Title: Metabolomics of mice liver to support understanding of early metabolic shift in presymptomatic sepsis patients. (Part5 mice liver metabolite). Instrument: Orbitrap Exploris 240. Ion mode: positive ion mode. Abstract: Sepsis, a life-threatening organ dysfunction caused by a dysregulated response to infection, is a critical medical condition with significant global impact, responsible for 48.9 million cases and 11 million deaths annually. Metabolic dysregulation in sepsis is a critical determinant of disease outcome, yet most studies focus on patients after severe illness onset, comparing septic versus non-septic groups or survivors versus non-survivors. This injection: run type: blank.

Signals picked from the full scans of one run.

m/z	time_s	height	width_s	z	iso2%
283.900	127	2.9e4	156	-	-
88.076	129	2.5e5	22	-	-
582.658	133	2.5e4	126	-	-
141.959	134	1.9e5	7	-	-
159.969	134	1.0e5	6	-	-
113.964	134	6.0e4	6	-	-
271.871	134	2.5e4	155	-	-
131.975	135	2.4e4	115	-	-
185.185	136	3.6e4	5	-	-
152.107	146	3.8e4	30	-	-
133.974	148	2.8e4	124	-	-
203.223	148	4.9e4	186	-	-
192.159	150	3.6e4	4	-	-
97.966	152	4.5e4	122	-	-
137.970	152	8.0e4	245	-	-
262.877	152	4.6e4	156	-	-
130.050	157	3.2e4	15	-	-
88.076	158	2.6e5	29	-	-
86.096	159	1.3e5	6	-	-
118.962	163	2.2e4	214	-	-
265.875	164	2.2e4	219	-	-
176.000	171	2.5e4	70	-	-
261.894	172	3.8e4	190	-	-
192.159	175	7.0e4	5	-	-
88.076	180	2.5e5	31	-	-
136.986	182	5.1e4	195	-	-
349.811	182	2.6e4	111	-	-
135.969	191	4.4e5	140	1	-
136.953	191	7.8e4	124	-	-
107.974	191	6.1e4	119	-	-
99.964	191	2.2e4	117	-	-
264.873	192	3.5e5	236	-	-
263.889	192	2.8e5	315	-	-
306.895	192	2.7e4	129	-	-
119.959	208	1.4e5	126	-	-
258.251	208	2.9e4	213	-	-
266.912	208	2.5e4	154	-	-
114.091	212	2.3e5	113	-	-
87.968	212	5.7e4	174	-	-
107.070	213	1.7e5	7	-	-
464.722	213	6.8e4	148	-	-
124.097	213	4.0e4	5	-	-
318.792	214	7.8e4	156	-	-
217.884	214	2.5e4	118	-	-
330.337	216	3.7e4	230	-	-
93.980	216	2.3e4	129	-	-
282.883	217	1.5e5	235	-	-
265.889	217	5.0e4	245	-	-
98.980	217	3.6e4	154	-	-
467.746	217	2.2e4	154	-	-
118.959	222	4.3e4	190	-	-
280.889	223	2.5e4	127	-	-
257.247	224	1.6e5	312	-	-
235.894	224	2.4e4	118	-	-
280.905	225	3.3e4	123	-	-
134.961	226	9.0e4	117	-	-
178.956	227	2.2e4	126	-	-
99.080	230	4.7e4	6	-	-
138.981	233	2.2e4	202	-	-
336.803	235	5.7e4	147	-	-
114.091	237	2.2e5	9	-	-
159.946	239	3.8e4	113	-	-
95.153	240	3.1e5	2	1	5
287.087	240	6.4e4	5	-	-
242.089	241	3.8e5	5	1	9
73.969	241	2.9e5	137	-	-
359.041	241	6.9e4	6	-	-
360.025	241	6.3e4	6	-	-
337.241	241	4.9e4	4	-	-
487.944	241	4.6e4	6	-	-
221.113	241	3.2e4	6	-	-
342.014	241	2.7e4	4	-	-
477.391	241	8.0e4	3	-	-
164.147	241	6.3e4	4	-	-
382.239	241	5.5e4	4	-	-
383.247	241	4.4e4	4	-	-
143.162	241	3.8e4	5	-	-
476.384	241	3.2e4	3	-	-
259.092	241	3.2e4	5	-	-
458.942	241	2.7e4	6	-	-
283.093	241	2.7e4	5	-	-
240.094	241	2.6e4	5	-	-
273.108	241	2.5e4	5	-	-
405.022	241	2.4e4	5	-	-
308.249	241	2.2e4	3	-	-
264.071	241	2.2e4	5	-	-
241.083	242	6.6e4	6	-	-
140.152	243	1.6e5	5	-	-
252.144	243	8.7e4	28	-	-
94.147	243	8.7e4	5	-	-
346.009	247	2.5e4	40	-	-
181.951	247	4.3e4	111	-	-
281.876	248	3.1e4	125	-	-
96.982	249	5.9e4	30	-	-
81.954	249	4.8e4	57	-	-
463.808	249	3.7e4	16	-	-
162.956	249	2.3e5	124	-	-
163.940	249	9.9e4	122	-	-
363.790	249	7.3e4	87	-	-
139.965	249	3.3e4	143	-	-
462.825	250	1.3e5	19	1	24
94.065	250	4.7e4	9	-	-
481.725	250	4.2e4	28	-	-
460.830	250	3.4e4	18	-	-
180.967	250	3.0e4	122	-	-
97.966	250	2.6e4	32	-	-
400.800	251	4.9e4	47	-	-
279.884	251	2.8e4	14	-	-
309.870	251	2.5e4	21	-	-
509.720	251	2.1e4	61	-	-
484.828	252	1.5e5	36	-	-
470.812	252	9.7e4	18	-	-
485.811	252	8.2e4	85	1	-
467.801	252	8.0e4	80	-	-
488.822	252	5.2e4	27	-	-
471.795	252	2.9e4	14	-	-
521.720	252	2.7e4	83	-	-
583.745	252	2.7e4	20	-	-
465.806	252	2.4e4	34	-	-
77.965	252	2.3e4	47	-	-
461.830	252	2.3e4	17	-	-
489.806	252	2.3e4	19	-	-
73.969	252	2.8e5	10	-	-
381.800	252	6.2e4	78	-	-
482.834	252	5.0e4	14	-	-
480.836	253	5.0e4	18	-	-
240.123	253	2.4e4	18	-	-
114.091	254	2.5e5	8	-	-
119.959	254	1.5e5	17	-	-
178.123	254	4.1e4	10	-	-
88.968	254	3.3e4	7	-	-
118.966	254	1.8e5	48	-	-
103.050	254	8.0e4	15	-	-
254.139	255	1.1e5	7	1	-
127.073	255	2.2e4	14	-	-
81.053	256	1.3e5	23	-	-
92.996	256	2.6e4	32	-	-
120.058	256	2.3e4	3	-	-
137.046	257	4.0e4	4	-	-
124.039	257	3.6e4	166	-	-
125.032	257	2.4e4	80	-	-
84.044	257	2.0e5	164	-	-
119.959	257	1.6e5	14	-	-
225.126	257	8.6e4	8	-	-
279.055	257	4.4e4	6	-	-
466.818	257	3.5e4	25	-	-
324.053	257	3.3e4	11	-	-
294.920	257	2.9e4	86	-	-
267.896	257	2.6e4	59	-	-
134.081	258	3.4e4	43	-	-
165.055	258	3.1e4	8	-	-
142.098	258	2.3e4	13	-	-
130.965	258	2.2e4	36	-	-
75.044	259	9.5e4	15	-	-
102.972	259	3.7e4	36	-	-
114.091	259	2.6e5	3	-	-
148.977	259	1.9e5	86	-	-
181.026	259	1.4e5	3	-	-
97.040	259	2.8e4	89	-	-
119.070	260	7.0e4	13	-	-
101.107	260	3.3e4	24	-	-
255.098	260	2.2e4	7	-	-
146.118	261	3.9e5	10	1	-
205.047	261	2.9e4	13	-	-
189.073	262	4.6e5	12	1	-
73.969	262	2.2e5	45	-	-
139.050	262	1.1e5	4	-	-
184.118	262	5.3e4	12	-	-
93.055	262	5.2e4	14	-	-
121.040	262	5.0e4	4	-	-
277.881	262	3.0e4	81	-	-
372.257	262	2.9e4	88	-	-
152.107	263	4.6e5	8	1	-
295.891	264	6.6e4	80	-	-
150.091	265	3.8e4	8	-	-
100.039	267	2.5e4	70	-	-
260.878	268	3.4e4	51	-	-
192.159	268	2.9e4	9	-	-
253.216	269	2.4e4	179	-	-
126.055	270	4.4e4	306	-	-
119.959	271	1.5e5	60	-	-
146.092	271	2.2e4	6	-	-
190.988	272	2.4e4	80	-	-
513.678	272	3.6e4	4	-	-
135.065	272	2.7e4	7	-	-
206.121	272	2.1e4	16	-	-
117.055	273	1.4e5	9	-	-
370.295	273	2.5e4	117	-	-
130.050	275	4.3e4	40	-	-
268.154	275	3.9e4	12	-	-
241.128	275	3.6e4	15	-	-
431.819	276	9.2e4	80	-	-
172.146	276	6.0e4	3	-	-
227.128	276	3.6e4	244	-	-
269.211	276	2.4e4	243	-	-
114.091	277	2.8e5	17	-	-
154.123	277	9.1e4	3	-	-
96.081	277	5.5e4	3	-	-
113.107	277	3.4e4	4	-	-
204.089	277	2.6e4	42	-	-
